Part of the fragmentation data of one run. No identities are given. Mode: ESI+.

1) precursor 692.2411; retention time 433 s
120.091 = 203
131.072 = 45
164.931 = 45
166.102 = 1000
167.107 = 141
169.980 = 44
321.090 = 47
347.129 = 40
376.991 = 46
540.062 = 53
581.127 = 42
622.091 = 523
624.072 = 47
690.276 = 93

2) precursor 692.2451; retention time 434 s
120.089 = 173
164.931 = 62
166.056 = 47
166.102 = 1000
167.103 = 123
179.090 = 41
188.087 = 109
199.125 = 43
262.909 = 54
575.328 = 46
622.084 = 412
623.109 = 52
639.346 = 45
690.278 = 130

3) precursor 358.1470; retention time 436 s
97.036 = 66
97.887 = 72
103.065 = 67
120.090 = 1000
131.057 = 112
143.130 = 77
149.075 = 85
166.103 = 309
169.119 = 60
173.973 = 79
186.065 = 68
201.104 = 70
230.145 = 85
264.943 = 57

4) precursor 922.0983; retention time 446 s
120.090 = 57
160.927 = 54
166.101 = 119
169.112 = 53
278.887 = 52
338.162 = 52
368.008 = 47
440.006 = 49
474.827 = 48
479.015 = 64
558.012 = 57
710.123 = 48
741.191 = 53
922.100 = 1000

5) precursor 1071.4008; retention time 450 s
127.050 = 99
207.025 = 22
225.037 = 508
226.041 = 31
243.050 = 555
261.064 = 33
405.117 = 1000
406.120 = 104
407.129 = 24
567.187 = 191
568.191 = 69
729.256 = 99
730.268 = 30
891.313 = 40

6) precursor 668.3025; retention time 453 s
148.088 = 45
165.069 = 82
182.097 = 127
194.098 = 72
260.112 = 71
280.144 = 134
308.141 = 244
309.148 = 66
326.154 = 1000
327.157 = 163
328.157 = 41
488.221 = 185
622.090 = 56
650.291 = 51

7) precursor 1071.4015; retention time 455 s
98.993 = 34
127.052 = 83
207.024 = 57
225.037 = 503
226.040 = 35
243.049 = 460
244.055 = 52
261.058 = 43
405.118 = 1000
406.121 = 128
407.118 = 47
567.181 = 229
568.195 = 54
729.256 = 89

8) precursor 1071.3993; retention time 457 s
98.994 = 38
127.052 = 94
207.025 = 47
225.037 = 502
226.044 = 38
243.049 = 568
244.056 = 47
261.063 = 44
405.117 = 1000
406.119 = 104
567.184 = 264
568.187 = 35
729.248 = 70
730.250 = 39

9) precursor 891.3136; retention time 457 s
99.055 = 108
127.050 = 262
141.008 = 65
158.926 = 55
207.024 = 223
225.035 = 1000
226.037 = 73
243.010 = 85
243.051 = 694
312.181 = 54
405.119 = 411
406.119 = 64
726.280 = 56
851.127 = 56

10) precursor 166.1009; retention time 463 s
103.063 = 683
104.065 = 143
118.073 = 117
119.088 = 110
120.091 = 1000
121.099 = 72
122.080 = 49
133.028 = 152
149.082 = 69
151.037 = 107

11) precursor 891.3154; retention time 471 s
98.990 = 56
127.051 = 281
207.027 = 141
225.036 = 1000
242.994 = 55
243.047 = 609
299.071 = 82
372.221 = 60
405.122 = 435
406.128 = 74
444.119 = 73
473.114 = 69
638.548 = 63
744.298 = 57

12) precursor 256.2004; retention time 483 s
98.066 = 145
98.095 = 61
99.099 = 67
124.126 = 194
127.096 = 57
152.121 = 76
158.125 = 59
167.142 = 64
169.150 = 388
170.151 = 74
195.106 = 57
197.147 = 1000
198.154 = 92
244.186 = 54

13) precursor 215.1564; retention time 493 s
106.078 = 90
107.067 = 142
125.082 = 848
132.092 = 107
133.086 = 140
157.097 = 100
158.091 = 283
159.105 = 98
171.107 = 138
173.123 = 1000
174.123 = 322
175.131 = 104
183.098 = 98
198.122 = 294

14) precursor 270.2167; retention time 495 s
98.068 = 128
129.115 = 45
138.136 = 79
141.116 = 85
166.137 = 85
182.182 = 31
183.165 = 676
184.167 = 67
210.177 = 28
211.163 = 1000
212.167 = 171
213.169 = 32
253.189 = 50
270.217 = 197

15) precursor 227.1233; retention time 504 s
116.081 = 57
125.082 = 117
127.081 = 30
137.121 = 209
153.116 = 53
155.129 = 35
160.133 = 30
164.088 = 40
166.077 = 30
181.113 = 1000
182.115 = 147
183.126 = 64
209.111 = 144
210.113 = 46

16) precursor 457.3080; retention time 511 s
116.080 = 115
152.069 = 56
183.126 = 74
183.168 = 66
197.147 = 128
201.140 = 147
211.127 = 137
213.143 = 76
215.158 = 1000
216.161 = 131
225.143 = 89
229.135 = 89
229.175 = 93
243.156 = 274

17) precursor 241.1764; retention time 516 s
95.071 = 95
109.085 = 95
122.105 = 71
129.084 = 116
134.104 = 67
138.113 = 42
141.082 = 92
151.135 = 312
155.096 = 69
160.047 = 46
167.094 = 44
196.072 = 45
197.146 = 1000
225.136 = 56

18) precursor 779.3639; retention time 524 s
131.089 = 206
166.111 = 237
208.079 = 241
229.182 = 179
373.178 = 554
422.196 = 163
439.211 = 183
543.190 = 303
671.253 = 233
757.357 = 165
758.344 = 227
763.350 = 163
776.378 = 181
779.362 = 1000

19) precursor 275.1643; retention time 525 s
105.080 = 109
118.073 = 198
120.090 = 1000
121.095 = 160
132.093 = 870
143.085 = 161
146.072 = 316
171.109 = 105
178.102 = 308
186.107 = 176
188.088 = 134
231.137 = 275
244.079 = 146
275.162 = 124

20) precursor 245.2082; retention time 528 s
95.069 = 158
120.091 = 415
126.065 = 133
141.073 = 129
144.095 = 732
151.136 = 591
153.074 = 100
156.091 = 111
160.093 = 189
181.114 = 182
197.145 = 1000
198.153 = 345
202.103 = 152
243.149 = 97

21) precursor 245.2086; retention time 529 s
95.069 = 80
109.086 = 117
129.080 = 42
134.107 = 90
141.078 = 344
144.093 = 184
151.138 = 402
152.140 = 163
153.150 = 50
155.093 = 106
197.146 = 1000
197.184 = 50
198.148 = 181
243.158 = 203

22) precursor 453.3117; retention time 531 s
153.150 = 67
181.113 = 56
181.151 = 112
183.127 = 111
199.163 = 59
209.147 = 54
215.156 = 44
227.125 = 55
227.160 = 1000
228.162 = 86
229.138 = 73
234.146 = 70
235.130 = 58
249.194 = 131

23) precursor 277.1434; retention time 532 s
103.064 = 70
120.091 = 1000
121.096 = 130
131.062 = 50
144.089 = 43
185.123 = 95
186.105 = 226
214.144 = 47
231.083 = 96
231.134 = 233
232.140 = 65
244.075 = 671
245.074 = 78
258.089 = 50

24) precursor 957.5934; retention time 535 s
217.139 = 86
226.139 = 133
314.199 = 1000
315.205 = 171
406.246 = 61
434.244 = 224
435.245 = 55
436.293 = 121
524.354 = 99
531.305 = 89
616.404 = 99
644.397 = 220
645.401 = 73
957.601 = 57

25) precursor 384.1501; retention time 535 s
136.074 = 133
162.092 = 141
188.073 = 109
192.069 = 160
206.085 = 106
216.072 = 27
227.160 = 30
234.083 = 156
252.096 = 1000
253.101 = 96
384.149 = 48

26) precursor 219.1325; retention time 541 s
100.087 = 54
103.062 = 245
113.045 = 86
115.068 = 62
117.067 = 49
118.076 = 49
120.091 = 1000
121.094 = 101
128.071 = 75
129.081 = 90
146.108 = 353
156.057 = 51
156.096 = 64
174.105 = 53

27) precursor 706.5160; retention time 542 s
171.091 = 32
213.129 = 31
229.134 = 26
231.079 = 37
238.124 = 26
268.163 = 29
382.221 = 31
385.243 = 35
502.264 = 26
505.276 = 32
505.758 = 32
704.359 = 48
704.503 = 74
706.516 = 1000

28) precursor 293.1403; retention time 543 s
109.112 = 55
119.060 = 128
123.056 = 255
136.088 = 1000
137.095 = 92
147.054 = 111
165.070 = 634
166.072 = 90
182.096 = 298
187.095 = 66
202.101 = 98
203.144 = 52
247.133 = 103
248.142 = 82

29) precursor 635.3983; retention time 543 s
181.112 = 41
183.167 = 60
209.113 = 28
211.161 = 58
213.143 = 28
217.137 = 480
229.139 = 34
294.210 = 49
296.186 = 111
314.200 = 1000
315.201 = 197
391.258 = 40
419.270 = 58
427.294 = 65

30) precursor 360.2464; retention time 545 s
132.111 = 52
155.131 = 137
156.090 = 45
181.114 = 51
184.115 = 96
187.102 = 51
201.141 = 1000
202.147 = 129
204.123 = 37
227.086 = 44
231.080 = 70
231.103 = 42
258.200 = 40
344.140 = 43

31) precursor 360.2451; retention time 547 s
99.058 = 79
107.088 = 66
139.065 = 88
146.072 = 64
155.133 = 125
156.078 = 93
168.090 = 92
201.142 = 1000
202.147 = 109
214.101 = 75
227.084 = 87
231.090 = 86
249.107 = 212
290.115 = 66

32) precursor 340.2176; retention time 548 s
136.074 = 67
136.987 = 32
148.048 = 32
168.117 = 34
181.113 = 1000
182.114 = 73
194.137 = 31
209.111 = 268
210.113 = 48
211.161 = 38
229.175 = 183
230.179 = 35
262.113 = 31
338.188 = 43

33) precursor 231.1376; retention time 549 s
99.099 = 106
115.050 = 59
125.086 = 59
127.061 = 77
127.099 = 162
130.067 = 47
136.073 = 91
138.102 = 183
155.130 = 299
156.124 = 59
183.128 = 1000
184.135 = 108
204.154 = 46
211.164 = 74

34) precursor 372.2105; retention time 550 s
102.067 = 182
129.076 = 226
132.112 = 227
136.071 = 171
137.036 = 1000
159.092 = 127
166.068 = 119
167.098 = 458
194.058 = 137
195.091 = 279
197.144 = 350
213.105 = 203
225.146 = 169
243.159 = 255

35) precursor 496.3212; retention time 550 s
169.075 = 53
183.092 = 209
183.165 = 986
184.168 = 114
211.161 = 61
238.140 = 165
266.137 = 1000
267.144 = 140
283.163 = 59
298.096 = 64
328.252 = 60
351.234 = 790
352.241 = 246
379.232 = 71

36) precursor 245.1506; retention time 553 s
103.063 = 57
120.091 = 433
121.095 = 55
126.090 = 24
148.089 = 60
153.079 = 112
154.087 = 1000
155.090 = 82
172.127 = 254
186.109 = 69
217.153 = 123
218.159 = 41
230.085 = 26
245.152 = 85

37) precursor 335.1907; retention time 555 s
98.070 = 78
112.086 = 121
142.101 = 1000
149.076 = 145
152.078 = 307
162.109 = 131
188.084 = 132
192.118 = 138
201.186 = 81
208.111 = 115
238.133 = 257
259.169 = 107
289.185 = 132
317.176 = 123

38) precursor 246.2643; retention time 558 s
95.094 = 88
106.090 = 100
132.081 = 116
133.115 = 81
154.085 = 106
173.120 = 84
174.154 = 81
176.056 = 130
184.082 = 119
204.053 = 460
220.053 = 84
228.253 = 255
231.074 = 81
246.266 = 1000

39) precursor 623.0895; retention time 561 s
289.970 = 84
331.984 = 105
351.994 = 84
394.006 = 203
414.016 = 115
416.011 = 138
456.030 = 141
458.025 = 52
476.035 = 184
478.033 = 329
540.056 = 870
541.059 = 113
558.070 = 271
623.090 = 1000

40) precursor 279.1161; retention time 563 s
108.053 = 690
124.099 = 1000
156.025 = 331
185.090 = 217
186.048 = 237
191.104 = 398
204.063 = 796
204.113 = 172
205.118 = 474
213.131 = 318
218.128 = 403
233.153 = 408
245.078 = 347
261.096 = 351

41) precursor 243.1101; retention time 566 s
130.076 = 73
145.087 = 240
169.148 = 55
170.086 = 240
172.101 = 997
173.108 = 72
197.096 = 57
197.144 = 94
198.084 = 593
199.090 = 187
200.101 = 104
216.095 = 1000
217.098 = 170
243.108 = 671

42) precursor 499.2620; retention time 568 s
154.098 = 120
173.143 = 814
174.143 = 169
177.045 = 165
181.109 = 113
186.035 = 90
192.048 = 316
197.143 = 114
201.142 = 1000
202.178 = 99
227.119 = 105
239.100 = 115
248.099 = 98
299.125 = 393

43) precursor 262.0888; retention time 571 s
157.092 = 62
185.088 = 204
198.083 = 51
217.063 = 82
218.072 = 86
228.049 = 59
229.054 = 60
230.060 = 1000
231.060 = 140
232.072 = 61
244.076 = 159
245.080 = 53
246.118 = 55
262.086 = 178

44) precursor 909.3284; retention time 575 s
98.992 = 162
109.098 = 35
145.064 = 61
208.105 = 31
243.048 = 1000
244.051 = 90
245.041 = 32
261.060 = 122
320.192 = 33
405.120 = 245
424.126 = 33
495.258 = 35
567.175 = 40
594.249 = 34

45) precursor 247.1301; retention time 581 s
118.075 = 238
130.076 = 220
132.091 = 361
142.076 = 331
144.095 = 133
146.073 = 810
158.098 = 128
159.106 = 1000
160.110 = 184
170.076 = 266
171.078 = 78
187.098 = 146
188.087 = 886
201.119 = 115

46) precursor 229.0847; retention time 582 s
108.055 = 96
112.035 = 37
115.019 = 28
125.078 = 32
131.031 = 40
132.024 = 59
156.092 = 56
158.041 = 354
184.066 = 31
186.074 = 65
212.056 = 1000
213.060 = 145
214.055 = 54
229.087 = 102

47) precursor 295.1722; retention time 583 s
109.071 = 80
113.043 = 112
120.090 = 1000
121.095 = 98
130.074 = 150
137.058 = 61
158.076 = 57
162.124 = 89
189.011 = 54
205.114 = 61
222.148 = 318
223.151 = 55
267.173 = 131
295.171 = 83

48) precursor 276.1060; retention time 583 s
110.106 = 78
120.090 = 100
148.067 = 75
198.085 = 125
210.086 = 115
216.056 = 350
217.062 = 164
231.080 = 128
243.063 = 124
244.077 = 1000
246.078 = 78
258.098 = 151
274.304 = 147
276.104 = 322

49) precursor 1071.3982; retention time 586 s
98.992 = 54
127.047 = 44
145.061 = 51
195.023 = 64
243.048 = 1000
261.063 = 109
405.118 = 475
406.119 = 107
423.130 = 98
436.203 = 42
567.190 = 212
569.187 = 46
585.198 = 54
729.262 = 59

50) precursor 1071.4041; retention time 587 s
98.989 = 66
163.081 = 32
225.038 = 40
243.048 = 1000
244.055 = 115
261.062 = 68
325.143 = 29
345.164 = 36
405.118 = 296
406.118 = 65
423.126 = 44
538.298 = 29
567.187 = 94
729.259 = 36

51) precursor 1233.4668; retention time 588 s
98.991 = 82
243.048 = 1000
244.044 = 47
405.117 = 862
406.126 = 103
423.126 = 162
434.232 = 52
567.182 = 432
568.196 = 64
664.231 = 46
729.246 = 146
730.288 = 50
747.267 = 58
891.307 = 51

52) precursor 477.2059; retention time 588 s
130.061 = 122
151.070 = 87
152.066 = 148
201.144 = 172
216.047 = 90
226.102 = 124
237.178 = 95
247.096 = 103
273.094 = 1000
274.101 = 180
299.159 = 95
318.112 = 282
364.258 = 118
370.777 = 99

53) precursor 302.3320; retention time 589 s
97.075 = 54
106.096 = 64
167.077 = 58
180.079 = 63
213.120 = 53
228.068 = 52
229.074 = 418
230.084 = 74
244.101 = 209
258.296 = 52
261.132 = 69
271.077 = 57
284.316 = 137
302.333 = 1000

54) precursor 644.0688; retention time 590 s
164.120 = 89
198.062 = 89
228.185 = 104
268.154 = 93
272.196 = 96
316.185 = 90
318.108 = 1000
319.110 = 302
397.227 = 95
480.177 = 156
562.289 = 92
624.276 = 90
642.276 = 104
644.062 = 446

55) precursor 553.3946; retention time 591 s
150.081 = 51
152.072 = 55
170.018 = 48
185.117 = 61
224.132 = 47
224.156 = 48
293.143 = 49
318.125 = 49
327.181 = 47
453.373 = 1000
454.373 = 119
455.375 = 63
551.359 = 141
553.401 = 214

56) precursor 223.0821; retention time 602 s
130.077 = 226
135.054 = 255
140.091 = 218
147.132 = 231
152.084 = 274
152.122 = 229
167.071 = 298
179.128 = 258
191.022 = 798
195.011 = 218
196.083 = 223
207.050 = 798
208.051 = 295
209.028 = 1000

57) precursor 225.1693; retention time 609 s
133.076 = 328
137.079 = 1000
149.112 = 334
179.133 = 510
191.019 = 625
193.015 = 841
197.066 = 331
198.124 = 395
207.052 = 446
209.033 = 838
210.028 = 628
210.052 = 419
211.035 = 537
215.008 = 331

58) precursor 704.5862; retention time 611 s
139.126 = 80
183.132 = 89
184.032 = 81
233.150 = 80
239.261 = 133
294.298 = 94
311.204 = 89
325.312 = 95
335.135 = 96
355.272 = 80
563.556 = 1000
563.656 = 97
564.552 = 498
565.560 = 153

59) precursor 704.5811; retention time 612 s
97.036 = 125
102.067 = 94
208.119 = 87
212.189 = 226
233.247 = 95
243.046 = 89
294.308 = 97
313.295 = 91
325.296 = 143
341.238 = 155
370.264 = 109
471.201 = 85
563.551 = 1000
564.563 = 452

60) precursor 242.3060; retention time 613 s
119.060 = 26
119.075 = 20
124.060 = 22
145.084 = 20
148.094 = 22
169.081 = 28
196.064 = 41
197.075 = 20
200.044 = 218
201.054 = 294
202.061 = 56
229.050 = 1000
230.049 = 114
242.303 = 38

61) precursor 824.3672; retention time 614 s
184.189 = 53
369.029 = 75
394.737 = 64
416.224 = 61
467.152 = 53
659.291 = 204
660.296 = 330
661.300 = 358
662.292 = 1000
663.299 = 188
664.307 = 103
665.306 = 83
666.310 = 63
711.800 = 58

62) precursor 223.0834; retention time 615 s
103.054 = 106
151.101 = 98
178.977 = 144
179.136 = 115
180.997 = 122
191.018 = 750
192.015 = 330
196.994 = 114
207.053 = 860
208.064 = 95
209.030 = 1000
210.036 = 296
211.027 = 183
212.983 = 114

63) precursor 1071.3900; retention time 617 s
97.033 = 45
145.063 = 71
225.038 = 57
243.048 = 1000
244.049 = 76
245.048 = 45
261.063 = 64
405.119 = 590
406.126 = 72
423.125 = 116
567.182 = 223
568.195 = 77
729.225 = 50
891.316 = 52

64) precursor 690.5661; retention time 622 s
131.091 = 75
212.187 = 121
230.097 = 89
237.241 = 91
239.257 = 88
254.120 = 88
270.179 = 70
280.292 = 88
355.281 = 88
383.139 = 92
547.526 = 79
549.538 = 1000
550.543 = 330
551.554 = 228

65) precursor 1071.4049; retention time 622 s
98.995 = 67
109.044 = 65
199.087 = 69
225.034 = 69
243.048 = 1000
387.099 = 93
402.126 = 58
405.116 = 539
406.117 = 129
407.109 = 89
472.290 = 56
567.187 = 180
729.267 = 105
817.271 = 58

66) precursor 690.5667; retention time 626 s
237.242 = 61
239.257 = 102
280.289 = 65
311.285 = 81
325.166 = 82
327.226 = 84
341.235 = 140
407.241 = 78
513.223 = 73
547.538 = 63
549.536 = 1000
550.541 = 386
551.549 = 93
552.548 = 93

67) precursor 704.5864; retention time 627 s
184.185 = 80
239.262 = 148
254.111 = 55
282.304 = 99
313.303 = 61
341.181 = 72
341.235 = 183
452.290 = 71
477.259 = 51
516.224 = 52
561.550 = 51
563.553 = 1000
564.560 = 632
565.553 = 188

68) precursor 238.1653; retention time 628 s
95.076 = 30
108.092 = 63
109.073 = 69
119.096 = 44
135.118 = 26
136.123 = 149
137.109 = 28
139.127 = 30
146.109 = 64
148.090 = 197
149.092 = 29
178.137 = 1000
179.145 = 135
238.168 = 85

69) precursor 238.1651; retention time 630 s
108.091 = 33
109.075 = 106
119.095 = 70
135.115 = 36
136.125 = 208
137.105 = 99
148.090 = 199
149.090 = 42
162.104 = 36
178.137 = 1000
179.142 = 106
185.059 = 38
219.021 = 34
238.168 = 208

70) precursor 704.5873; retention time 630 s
95.092 = 111
184.185 = 84
219.129 = 39
233.248 = 50
239.260 = 132
242.196 = 37
325.305 = 66
341.238 = 71
357.234 = 37
403.101 = 42
454.333 = 55
563.555 = 1000
564.558 = 437
565.553 = 86

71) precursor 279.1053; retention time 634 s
185.087 = 228
187.105 = 131
199.068 = 97
201.070 = 123
213.088 = 130
215.101 = 442
217.063 = 103
218.071 = 101
228.107 = 93
245.062 = 344
246.068 = 767
247.073 = 186
261.092 = 1000
262.096 = 212

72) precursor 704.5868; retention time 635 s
135.129 = 62
137.144 = 46
198.082 = 35
212.184 = 71
239.259 = 95
259.066 = 45
297.178 = 38
325.302 = 47
326.300 = 39
437.234 = 302
438.241 = 75
563.551 = 1000
564.554 = 430
565.572 = 64

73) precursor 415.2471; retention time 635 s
107.093 = 65
117.083 = 22
118.095 = 21
119.096 = 1000
120.099 = 100
132.957 = 26
135.091 = 136
151.090 = 30
184.061 = 26
204.111 = 21
207.124 = 31
276.704 = 23
368.285 = 21
381.323 = 31

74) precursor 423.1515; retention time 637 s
319.106 = 149
320.113 = 65
332.153 = 50
334.132 = 66
347.098 = 61
349.108 = 115
361.107 = 124
362.120 = 179
363.121 = 174
379.157 = 1000
380.160 = 234
394.113 = 286
395.153 = 71
423.153 = 51

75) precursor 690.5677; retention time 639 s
115.090 = 51
212.186 = 54
237.239 = 86
239.258 = 105
240.262 = 59
263.122 = 52
311.287 = 49
357.182 = 60
437.226 = 49
440.317 = 125
549.536 = 1000
550.542 = 490
551.555 = 144
553.553 = 51

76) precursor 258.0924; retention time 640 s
155.075 = 60
181.080 = 52
182.087 = 377
183.090 = 52
188.058 = 73
198.085 = 214
210.085 = 1000
211.089 = 190
213.070 = 102
215.069 = 172
242.062 = 167
243.068 = 446
244.072 = 66
258.092 = 802

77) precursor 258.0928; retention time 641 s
155.073 = 83
182.087 = 452
188.058 = 101
198.083 = 234
210.085 = 1000
211.087 = 174
213.072 = 87
214.063 = 63
215.070 = 196
216.054 = 52
242.060 = 168
243.068 = 448
244.070 = 79
258.094 = 739

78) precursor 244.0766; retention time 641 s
157.074 = 20
162.115 = 20
196.067 = 31
200.046 = 91
201.055 = 181
202.056 = 70
229.050 = 723
230.057 = 66
231.049 = 29
232.052 = 18
244.076 = 1000

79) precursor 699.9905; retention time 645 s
184.185 = 111
212.183 = 80
339.221 = 96
341.234 = 275
355.277 = 102
365.175 = 90
368.178 = 155
403.114 = 106
407.229 = 83
454.322 = 289
483.342 = 83
541.380 = 112
563.551 = 1000
567.429 = 174

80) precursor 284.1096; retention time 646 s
211.110 = 51
213.066 = 51
223.089 = 51
229.069 = 51
236.104 = 190
240.075 = 65
243.080 = 312
254.062 = 323
255.067 = 78
267.136 = 57
268.077 = 479
269.085 = 169
270.076 = 56
284.112 = 1000

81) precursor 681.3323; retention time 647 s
164.934 = 62
195.084 = 47
220.129 = 42
223.120 = 69
311.141 = 39
367.252 = 42
414.228 = 39
545.336 = 42
591.328 = 172
592.324 = 52
635.325 = 135
678.523 = 40
679.527 = 118
681.334 = 1000

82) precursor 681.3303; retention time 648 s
173.096 = 65
241.183 = 52
355.099 = 48
365.162 = 70
365.219 = 48
367.218 = 48
369.265 = 42
427.249 = 49
545.325 = 75
589.310 = 99
591.331 = 164
592.330 = 146
635.317 = 101
681.330 = 1000

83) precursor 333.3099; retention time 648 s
127.093 = 110
129.084 = 131
149.072 = 168
197.950 = 89
207.051 = 139
223.081 = 371
225.064 = 1000
226.063 = 339
227.059 = 217
234.169 = 138
237.801 = 92
270.098 = 88
299.090 = 165
331.216 = 113

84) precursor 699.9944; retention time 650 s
182.168 = 89
205.130 = 91
210.166 = 143
212.185 = 102
341.240 = 227
342.242 = 148
351.236 = 85
371.200 = 79
421.182 = 78
454.331 = 86
455.340 = 82
523.523 = 88
563.550 = 1000
611.417 = 91

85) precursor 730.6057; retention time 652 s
111.126 = 118
164.026 = 68
229.081 = 72
233.256 = 73
265.270 = 58
314.026 = 66
381.304 = 58
414.162 = 58
488.339 = 61
515.775 = 73
536.210 = 61
589.572 = 1000
590.577 = 346
591.587 = 115

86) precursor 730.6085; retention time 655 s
95.092 = 121
117.106 = 106
177.178 = 83
224.124 = 71
265.277 = 164
294.301 = 144
312.214 = 87
339.331 = 77
589.573 = 1000
590.581 = 459
591.575 = 115
684.551 = 75
727.474 = 87
728.561 = 78

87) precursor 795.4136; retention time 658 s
184.191 = 44
210.138 = 45
281.214 = 38
287.171 = 56
288.178 = 43
301.136 = 42
303.047 = 40
384.175 = 38
437.224 = 52
587.610 = 63
659.387 = 39
705.401 = 97
749.407 = 71
795.408 = 1000

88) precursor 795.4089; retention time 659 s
184.090 = 61
216.159 = 60
287.170 = 60
293.179 = 73
352.436 = 70
463.208 = 60
476.217 = 60
621.245 = 63
647.328 = 75
659.393 = 81
705.412 = 258
749.409 = 96
793.416 = 69
795.410 = 1000

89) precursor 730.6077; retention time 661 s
164.022 = 63
251.111 = 55
265.269 = 96
294.305 = 77
454.332 = 60
564.560 = 104
587.539 = 62
589.574 = 1000
590.573 = 472
591.577 = 103
592.574 = 74
592.609 = 54
720.416 = 56
726.570 = 69

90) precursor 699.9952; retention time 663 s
182.167 = 63
210.167 = 85
212.184 = 159
231.195 = 64
239.260 = 91
281.050 = 60
339.232 = 85
341.246 = 120
342.238 = 85
452.310 = 67
561.542 = 73
563.554 = 1000
697.400 = 122
698.410 = 143

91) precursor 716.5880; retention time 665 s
111.128 = 69
121.109 = 89
237.240 = 145
239.252 = 72
265.274 = 70
265.301 = 71
375.208 = 68
407.818 = 75
454.318 = 102
575.556 = 1000
576.552 = 373
577.573 = 440
578.573 = 249
579.573 = 70

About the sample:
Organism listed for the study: Colostethus panamansis
MS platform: maXis
Sample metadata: setting: ventral skin; medium: R2A broth; extract: ethyl acetate
Study: 3D molecular cartography of the Panamanian rocket frog Colostethus panamansis (Dendrobatidae)
Accession: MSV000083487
